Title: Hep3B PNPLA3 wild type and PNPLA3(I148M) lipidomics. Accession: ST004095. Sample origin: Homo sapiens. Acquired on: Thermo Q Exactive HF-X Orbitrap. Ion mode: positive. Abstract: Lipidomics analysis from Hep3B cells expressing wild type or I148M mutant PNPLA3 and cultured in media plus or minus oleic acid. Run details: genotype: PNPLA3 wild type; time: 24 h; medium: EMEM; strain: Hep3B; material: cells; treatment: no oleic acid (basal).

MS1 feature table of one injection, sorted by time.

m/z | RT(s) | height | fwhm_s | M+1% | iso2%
261.1307 | 52 | 4.6e6 | 8 | 11 | -
226.9514 | 52 | 3.5e6 | 5 | - | -
305.1568 | 52 | 1.1e6 | 8 | 14 | -
362.9260 | 52 | 7.6e5 | 6 | - | -
268.1038 | 52 | 7.2e5 | 11 | - | -
430.9134 | 52 | 6.6e5 | 6 | - | -
414.3364 | 53 | 2.4e6 | 9 | 31 | -
239.1488 | 53 | 1.6e6 | 15 | 11 | -
256.1753 | 53 | 9.7e5 | 15 | 8 | -
300.2015 | 53 | 6.5e5 | 13 | - | -
213.1096 | 54 | 9.4e5 | 6 | - | -
231.1202 | 54 | 7.0e5 | 7 | - | -
245.1359 | 54 | 6.1e5 | 6 | - | -
215.1254 | 56 | 4.4e6 | 7 | 10 | -
401.3265 | 56 | 1.7e6 | 9 | 43 | -
271.1514 | 56 | 1.2e6 | 7 | - | -
400.3190 | 56 | 9.1e5 | 9 | 61 | -
398.3415 | 57 | 6.5e6 | 8 | 29 | 4
257.1358 | 57 | 2.0e6 | 6 | 13 | -
209.2012 | 57 | 1.6e6 | 6 | 16 | -
233.0784 | 57 | 1.3e6 | 8 | 15 | -
284.1181 | 57 | 9.9e5 | 8 | 21 | -
431.0947 | 57 | 8.1e5 | 6 | 32 | -
453.1882 | 57 | 7.2e5 | 7 | 29 | -
299.1100 | 58 | 3.7e6 | 6 | 13 | -
225.1386 | 58 | 2.9e6 | 9 | 19 | -
331.2088 | 58 | 2.8e6 | 6 | 13 | -
251.1852 | 58 | 2.3e6 | 9 | 15 | -
229.1410 | 58 | 1.8e6 | 7 | 13 | -
448.2328 | 58 | 1.2e6 | 10 | 32 | -
315.1776 | 58 | 1.1e6 | 7 | - | -
431.2065 | 58 | 1.0e6 | 9 | 26 | -
439.3529 | 59 | 1.5e6 | 8 | 29 | -
254.1361 | 59 | 1.2e6 | 6 | 13 | -
309.2268 | 59 | 8.6e5 | 9 | - | -
207.1591 | 59 | 7.6e5 | 9 | - | -
261.1097 | 60 | 5.1e6 | 7 | 15 | -
429.1907 | 61 | 1.3e6 | 8 | 26 | -
446.2172 | 61 | 6.6e5 | 7 | 30 | -
306.2902 | 62 | 6.8e5 | 12 | - | -
228.1957 | 63 | 1.3e6 | 8 | 12 | -
322.1859 | 63 | 1.1e6 | 7 | - | -
259.1229 | 63 | 1.0e6 | 8 | 19 | -
273.0908 | 63 | 8.3e5 | 7 | - | -
447.2012 | 63 | 8.3e5 | 8 | 22 | -
327.1589 | 63 | 7.7e5 | 9 | 29 | -
504.2764 | 64 | 1.0e6 | 11 | 40 | -
297.1330 | 64 | 7.4e5 | 12 | - | -
340.2114 | 64 | 8.5e5 | 8 | 26 | -
317.1357 | 64 | 7.7e5 | 9 | - | -
366.2847 | 64 | 6.8e5 | 9 | - | -
357.9559 | 65 | 2.9e6 | 7 | 14 | 57
318.1909 | 66 | 1.2e6 | 8 | - | -
365.3160 | 66 | 1.1e6 | 11 | 31 | -
277.2007 | 66 | 6.4e5 | 7 | - | -
488.2997 | 67 | 5.2e6 | 9 | 30 | 7
514.3161 | 67 | 2.4e6 | 11 | - | -
338.2533 | 67 | 2.3e6 | 9 | 18 | -
294.2273 | 67 | 1.3e6 | 9 | - | -
545.3661 | 67 | 7.7e5 | 10 | - | -
214.4188 | 67 | 7.0e5 | 10 | - | -
474.2846 | 68 | 6.1e6 | 9 | 29 | 5
446.2533 | 68 | 2.3e6 | 9 | 31 | -
299.1826 | 68 | 1.6e6 | 8 | 18 | -
846.4415 | 68 | 1.4e6 | 8 | 60 | 17
322.2585 | 68 | 9.7e5 | 8 | - | -
343.2088 | 68 | 8.9e5 | 9 | - | -
321.2269 | 68 | 8.0e5 | 8 | - | -
295.1175 | 68 | 7.9e5 | 9 | 28 | -
851.3971 | 68 | 6.1e5 | 7 | 59 | -
281.1381 | 69 | 6.7e6 | 10 | 17 | -
473.2640 | 69 | 1.5e6 | 11 | 26 | -
544.3629 | 70 | 1.8e6 | 11 | - | -
515.3194 | 70 | 8.4e5 | 11 | - | -
225.1960 | 71 | 3.3e6 | 8 | 11 | -
455.1660 | 71 | 9.3e5 | 9 | 31 | -
751.3085 | 71 | 9.2e5 | 6 | 45 | -
274.2738 | 72 | 4.3e6 | 42 | 18 | -
360.1801 | 72 | 3.7e6 | 9 | 20 | -
332.1490 | 72 | 2.7e6 | 9 | 25 | -
331.2489 | 72 | 1.8e6 | 9 | 17 | -
315.1223 | 72 | 1.4e6 | 7 | - | -
353.0783 | 73 | 8.0e5 | 8 | - | -
288.2895 | 74 | 3.0e6 | 11 | 20 | -
314.3246 | 74 | 9.3e5 | 10 | - | -
343.2953 | 75 | 2.7e6 | 8 | 24 | -
240.2321 | 75 | 1.1e6 | 8 | 17 | -
313.3211 | 77 | 4.6e6 | 10 | - | -
272.2583 | 77 | 1.4e6 | 9 | 20 | -
301.2849 | 77 | 1.0e6 | 6 | 20 | -
467.3840 | 77 | 8.4e5 | 13 | - | -
306.2636 | 82 | 4.0e6 | 7 | 19 | 3
250.1589 | 82 | 1.6e6 | 5 | 25 | -
230.2478 | 83 | 5.3e6 | 7 | 18 | -
785.6508 | 83 | 9.1e5 | 6 | 50 | 17
388.2115 | 87 | 5.6e6 | 9 | 25 | 4
254.2477 | 87 | 6.6e5 | 10 | 20 | -
360.1803 | 89 | 3.3e6 | 9 | 21 | 4
288.2531 | 89 | 2.8e6 | 10 | 17 | -
343.1538 | 89 | 2.2e6 | 9 | 25 | -
